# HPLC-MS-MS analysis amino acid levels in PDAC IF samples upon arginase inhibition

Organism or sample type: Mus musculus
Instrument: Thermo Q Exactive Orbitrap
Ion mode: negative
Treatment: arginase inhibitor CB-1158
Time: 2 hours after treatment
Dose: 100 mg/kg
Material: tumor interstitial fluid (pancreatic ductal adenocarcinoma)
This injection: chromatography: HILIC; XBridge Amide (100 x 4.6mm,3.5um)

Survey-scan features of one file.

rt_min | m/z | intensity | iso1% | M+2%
11.00 | 100.9687 | 2.6e4 | - | -
11.00 | 180.9409 | 2.5e4 | - | -
11.00 | 141.8009 | 2.4e4 | - | -
11.00 | 290.9038 | 2.2e4 | - | -
11.00 | 240.9077 | 2.2e4 | - | -
11.00 | 80.9171 | 1.7e4 | - | -
11.02 | 89.0023 | 1.2e5 | - | -
11.02 | 132.9542 | 2.1e4 | - | -
11.02 | 177.9489 | 2.0e4 | - | -
11.05 | 96.9760 | 2.6e5 | - | -
11.05 | 88.9360 | 5.5e4 | - | -
11.05 | 236.9158 | 5.3e4 | - | -
11.05 | 176.8434 | 4.8e4 | - | -
11.05 | 296.9372 | 4.0e4 | - | -
11.05 | 178.8435 | 3.4e4 | - | -
11.05 | 214.9221 | 3.4e4 | - | -
11.05 | 260.9522 | 3.0e4 | - | -
11.05 | 330.9558 | 2.7e4 | - | -
11.05 | 200.9858 | 2.6e4 | - | -
11.05 | 292.8993 | 2.1e4 | - | -
11.05 | 292.9454 | 1.9e4 | - | -
11.05 | 119.0313 | 1.8e4 | - | -
11.07 | 101.0243 | 6.3e5 | - | -
11.07 | 134.8947 | 2.1e5 | - | -
11.07 | 158.9931 | 2.0e5 | - | -
11.07 | 89.0139 | 6.6e4 | - | -
11.07 | 136.8916 | 6.5e4 | - | -
11.07 | 89.4170 | 4.5e4 | - | -
11.07 | 88.6342 | 4.1e4 | - | -
11.07 | 280.0355 | 2.8e4 | - | -
11.07 | 109.0043 | 2.2e4 | - | -
11.07 | 96.9601 | 2.0e4 | - | -
11.07 | 170.9024 | 1.6e4 | - | -
11.07 | 123.0272 | 1.6e4 | - | -
11.10 | 142.9986 | 1.5e5 | - | -
11.10 | 89.0345 | 7.9e4 | - | -
11.10 | 89.0375 | 2.8e4 | - | -
11.10 | 119.0305 | 2.8e4 | - | -
11.13 | 194.9466 | 5.7e4 | - | -
11.13 | 174.9471 | 4.8e4 | - | -
11.13 | 88.6353 | 4.5e4 | - | -
11.13 | 88.9954 | 4.2e4 | - | -
11.13 | 140.9863 | 2.9e4 | - | -
11.13 | 314.9804 | 2.8e4 | - | -
11.15 | 78.9593 | 1.6e5 | - | -
11.15 | 194.9059 | 5.0e4 | - | -
11.15 | 268.7789 | 2.9e4 | - | -
11.15 | 130.0924 | 2.4e4 | - | -
11.15 | 119.0394 | 2.3e4 | - | -
11.15 | 178.8401 | 1.8e4 | - | -
11.15 | 116.0757 | 1.6e4 | - | -
11.18 | 89.0470 | 1.1e5 | - | -
11.18 | 124.0075 | 3.3e4 | - | -
11.18 | 180.8402 | 2.8e4 | - | -
11.18 | 238.8917 | 2.0e4 | - | -
11.20 | 141.0117 | 1.2e5 | - | -
11.20 | 155.0082 | 1.6e4 | - | -
11.23 | 122.0247 | 4.4e4 | - | -
11.23 | 89.0425 | 4.3e4 | - | -
11.23 | 137.0245 | 2.8e4 | - | -
11.25 | 92.0346 | 8.5e4 | - | -
11.25 | 270.7783 | 2.8e4 | - | -
11.25 | 140.9860 | 2.6e4 | - | -
11.28 | 89.0471 | 1.1e5 | - | -
11.28 | 156.9844 | 3.3e4 | - | -
11.28 | 140.9987 | 2.4e4 | - | -
11.28 | 236.0048 | 2.3e4 | - | -
11.30 | 89.0150 | 6.8e4 | - | -
11.30 | 88.9945 | 4.7e4 | - | -
11.33 | 141.0229 | 8.7e4 | - | -
11.33 | 254.0153 | 4.0e4 | - | -
11.33 | 136.1014 | 2.7e4 | - | -
11.33 | 211.9311 | 1.7e4 | - | -
11.36 | 89.0027 | 9.9e4 | - | -
11.41 | 112.0517 | 6.4e5 | - | -
11.41 | 201.1357 | 5.1e4 | - | -
11.43 | 127.9982 | 1.7e4 | - | -
11.46 | 138.0864 | 1.2e5 | - | -
11.46 | 89.0016 | 1.0e5 | - | -
11.46 | 135.0298 | 8.1e4 | - | -
11.46 | 88.8498 | 4.6e4 | - | -
11.46 | 130.0595 | 1.6e4 | - | -
11.51 | 223.0710 | 4.9e4 | - | -
11.53 | 138.0874 | 3.3e5 | - | -
11.53 | 138.0734 | 5.8e4 | - | -
11.53 | 138.8515 | 4.8e4 | - | -
11.53 | 138.0814 | 4.4e4 | - | -
11.53 | 89.4169 | 3.7e4 | - | -
11.56 | 131.0905 | 1.6e5 | - | -
11.56 | 89.0339 | 6.6e4 | - | -
11.56 | 138.4313 | 4.3e4 | - | -
11.56 | 89.1994 | 3.4e4 | - | -
11.58 | 147.0299 | 4.0e5 | - | -
11.58 | 138.1370 | 1.6e5 | - | -
11.58 | 138.1115 | 9.9e4 | - | -
11.58 | 163.0735 | 9.0e4 | - | -
11.58 | 138.2635 | 8.1e4 | - | -
11.58 | 229.0594 | 5.3e4 | - | -
11.58 | 135.0185 | 5.2e4 | - | -
11.58 | 137.9223 | 5.1e4 | - | -
